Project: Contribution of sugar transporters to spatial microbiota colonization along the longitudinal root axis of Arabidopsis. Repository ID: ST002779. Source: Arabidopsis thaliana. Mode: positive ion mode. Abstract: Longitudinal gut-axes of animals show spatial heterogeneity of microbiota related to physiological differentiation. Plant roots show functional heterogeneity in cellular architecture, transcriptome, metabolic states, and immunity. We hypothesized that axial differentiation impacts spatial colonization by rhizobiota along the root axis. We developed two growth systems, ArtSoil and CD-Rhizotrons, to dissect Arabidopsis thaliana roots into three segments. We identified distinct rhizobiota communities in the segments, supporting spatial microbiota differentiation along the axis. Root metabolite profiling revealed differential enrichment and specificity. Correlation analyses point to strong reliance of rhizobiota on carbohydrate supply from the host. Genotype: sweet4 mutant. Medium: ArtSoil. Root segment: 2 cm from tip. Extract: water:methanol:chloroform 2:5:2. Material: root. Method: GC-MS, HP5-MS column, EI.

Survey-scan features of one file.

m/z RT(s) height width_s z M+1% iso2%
329.2 1435 1.0e4 2 1 32 -
137.1 1435 9.8e3 2 - - -
134.1 1435 9.4e3 2 - - -
132.1 1435 9.4e3 2 - - -
201.1 1435 9.1e3 2 - - -
303.3 1435 9.0e3 2 1 29 11
144.1 1435 7.9e3 2 - - -
125.1 1435 7.8e3 2 - - -
162.1 1435 7.7e3 2 - - -
174.1 1435 7.6e3 2 - - -
245.2 1435 7.6e3 2 1 26 -
158.1 1435 7.5e3 3 - - -
261.2 1435 7.4e3 2 1 22 -
197.1 1435 7.0e3 2 - - -
99.1 1435 7.0e3 2 - - -
214.1 1435 6.9e3 2 - - -
115.0 1435 6.7e3 3 - - -
274.2 1435 5.8e3 2 - - -
169.1 1435 5.6e3 2 - - -
227.1 1435 5.4e3 2 - - -
228.1 1435 5.4e3 2 - - -
94.0 1435 5.3e3 2 - - -
179.0 1435 5.2e3 3 - - -
241.1 1435 5.1e3 2 - - -
235.2 1435 5.0e3 2 1 22 19
156.0 1435 5.0e3 3 - - -
92.0 1435 4.9e3 2 - - -
231.2 1435 4.8e3 2 1 27 -
181.0 1435 4.5e3 2 - - -
233.1 1435 4.1e3 2 - - -
141.1 1435 3.6e3 3 - - -
142.1 1435 3.6e3 2 - - -
178.1 1435 3.5e3 3 - - -
186.1 1435 3.4e3 2 - - -
80.0 1435 3.1e3 3 - - -
188.1 1435 3.0e3 2 - - -
239.1 1435 2.9e3 3 - - -
353.3 1435 2.8e3 2 - - -
72.0 1435 2.8e3 2 - - -
84.1 1435 2.6e3 3 - - -
